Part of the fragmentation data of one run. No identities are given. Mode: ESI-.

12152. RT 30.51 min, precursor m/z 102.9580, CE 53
peak_list = [(95.396, 1.00), (72.810, 0.71), (59.014, 0.76), (51.085, 0.60)]

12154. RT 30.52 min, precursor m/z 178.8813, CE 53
peak_list = [(85.733, 0.61), (65.200, 0.60), (61.386, 0.64), (57.976, 1.00)]

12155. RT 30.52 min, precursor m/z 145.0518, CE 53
peak_list = [(108.319, 1.00), (92.636, 0.96)]

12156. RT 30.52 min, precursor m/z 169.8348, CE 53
peak_list = [(164.277, 1.00), (65.255, 0.90), (52.447, 0.85)]

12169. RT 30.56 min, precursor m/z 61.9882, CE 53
peak_list = [(61.988, 1.00)]

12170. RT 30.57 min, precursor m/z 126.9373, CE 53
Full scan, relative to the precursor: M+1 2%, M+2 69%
peak_list = [(124.785, 0.49), (111.746, 0.39), (82.947, 1.00), (62.090, 0.41)]

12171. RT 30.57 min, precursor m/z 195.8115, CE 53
peak_list = [(195.812, 0.36), (160.843, 1.00), (146.301, 0.23), (86.527, 0.19), (60.276, 0.17)]

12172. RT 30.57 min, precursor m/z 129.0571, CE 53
peak_list = [(105.793, 0.98), (81.600, 1.00), (53.258, 0.79)]

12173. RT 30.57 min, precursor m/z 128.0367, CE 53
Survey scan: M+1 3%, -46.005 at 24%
peak_list = [(128.036, 1.00), (84.374, 0.56)]

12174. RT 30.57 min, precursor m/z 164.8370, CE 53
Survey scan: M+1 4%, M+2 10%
peak_list = [(164.838, 1.00), (123.135, 0.93), (104.591, 0.99), (72.803, 0.86), (64.737, 0.82)]

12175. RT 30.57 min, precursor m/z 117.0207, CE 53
peak_list = [(99.927, 1.00), (84.547, 0.17), (73.029, 0.24), (68.416, 0.14), (60.306, 0.16), (56.850, 0.12), (50.703, 0.13)]

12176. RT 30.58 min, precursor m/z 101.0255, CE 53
peak_list = [(96.103, 0.88), (91.975, 1.00), (55.071, 0.67)]

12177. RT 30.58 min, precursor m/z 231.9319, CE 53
peak_list = [(196.253, 0.95), (64.006, 1.00), (61.988, 0.92), (56.064, 0.73), (50.040, 0.75)]

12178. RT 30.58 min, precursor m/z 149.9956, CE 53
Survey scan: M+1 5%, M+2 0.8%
peak_list = [(140.801, 1.00), (116.333, 0.71), (84.286, 0.72), (63.743, 0.62), (59.475, 0.72), (58.410, 0.80), (51.417, 0.62)]

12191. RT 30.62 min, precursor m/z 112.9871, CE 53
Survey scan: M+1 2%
peak_list = [(93.865, 0.21), (76.113, 0.19), (70.826, 0.15), (69.821, 0.15), (68.996, 1.00), (61.084, 0.16), (53.581, 0.17), (53.337, 0.17), (51.783, 0.17)]

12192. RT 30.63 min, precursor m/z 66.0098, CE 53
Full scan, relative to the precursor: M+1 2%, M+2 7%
peak_list = [(66.010, 1.00), (57.741, 0.07), (57.579, 0.06), (54.138, 0.06), (52.209, 0.07)]

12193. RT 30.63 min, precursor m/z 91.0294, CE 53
peak_list = [(91.030, 0.92), (87.097, 1.00), (63.068, 0.81), (58.904, 0.81)]

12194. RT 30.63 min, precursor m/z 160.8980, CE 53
peak_list = [(66.054, 1.00), (55.019, 0.99), (54.998, 0.99)]

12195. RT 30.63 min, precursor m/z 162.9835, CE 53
peak_list = [(118.090, 0.84), (98.846, 0.76), (91.973, 1.00), (73.717, 0.89), (70.605, 0.90), (63.179, 0.69), (63.175, 0.68), (53.606, 0.63)]

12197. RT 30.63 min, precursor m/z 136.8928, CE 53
peak_list = [(104.650, 0.94), (92.462, 1.00), (82.815, 0.87), (62.599, 0.94), (62.315, 0.79), (56.995, 0.87)]

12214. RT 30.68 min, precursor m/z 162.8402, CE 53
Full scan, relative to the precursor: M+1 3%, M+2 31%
peak_list = [(162.840, 1.00), (110.714, 0.38), (68.168, 0.37), (53.217, 0.31)]

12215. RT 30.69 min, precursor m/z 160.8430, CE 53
peak_list = [(160.843, 1.00), (140.984, 0.36), (100.950, 0.31), (56.062, 0.27)]

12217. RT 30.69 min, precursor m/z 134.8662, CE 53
peak_list = [(134.867, 1.00), (99.927, 0.87), (75.032, 0.57)]

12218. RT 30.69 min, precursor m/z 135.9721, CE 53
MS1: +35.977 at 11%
peak_list = [(78.106, 0.91), (77.132, 0.99), (65.068, 1.00), (60.284, 0.91), (56.382, 0.81)]

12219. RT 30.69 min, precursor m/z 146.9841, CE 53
peak_list = [(61.988, 1.00)]

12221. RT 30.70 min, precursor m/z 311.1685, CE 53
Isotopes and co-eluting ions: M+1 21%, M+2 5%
peak_list = [(311.168, 0.61), (261.016, 0.53), (183.014, 1.00), (119.051, 0.60), (115.866, 0.62), (91.973, 0.70), (79.958, 0.62), (61.924, 0.44)]

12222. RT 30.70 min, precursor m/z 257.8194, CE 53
peak_list = [(255.459, 1.00), (185.641, 0.89), (168.948, 0.84), (159.393, 0.99), (122.768, 0.94)]

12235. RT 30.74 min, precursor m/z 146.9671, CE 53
peak_list = [(61.988, 1.00)]

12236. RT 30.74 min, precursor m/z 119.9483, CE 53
peak_list = [(110.220, 0.06), (71.078, 0.05), (66.244, 0.05), (61.988, 1.00), (59.140, 0.05), (50.123, 0.05)]

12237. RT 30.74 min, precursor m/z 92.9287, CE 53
peak_list = [(67.996, 1.00), (65.014, 0.90), (55.979, 0.89)]

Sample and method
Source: Rattus norvegicus
Instrument: Thermo Q Exactive Orbitrap
Preparation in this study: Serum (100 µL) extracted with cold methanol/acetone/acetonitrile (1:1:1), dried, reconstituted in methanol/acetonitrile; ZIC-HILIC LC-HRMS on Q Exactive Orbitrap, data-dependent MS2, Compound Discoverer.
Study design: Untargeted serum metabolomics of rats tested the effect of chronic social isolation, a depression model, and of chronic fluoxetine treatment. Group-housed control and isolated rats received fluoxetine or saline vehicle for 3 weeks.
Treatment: fluoxetine
Time: 3 weeks treatment
Health: control (group housed)
Dose: 15 mg/kg/day
Material: serum
Dataset: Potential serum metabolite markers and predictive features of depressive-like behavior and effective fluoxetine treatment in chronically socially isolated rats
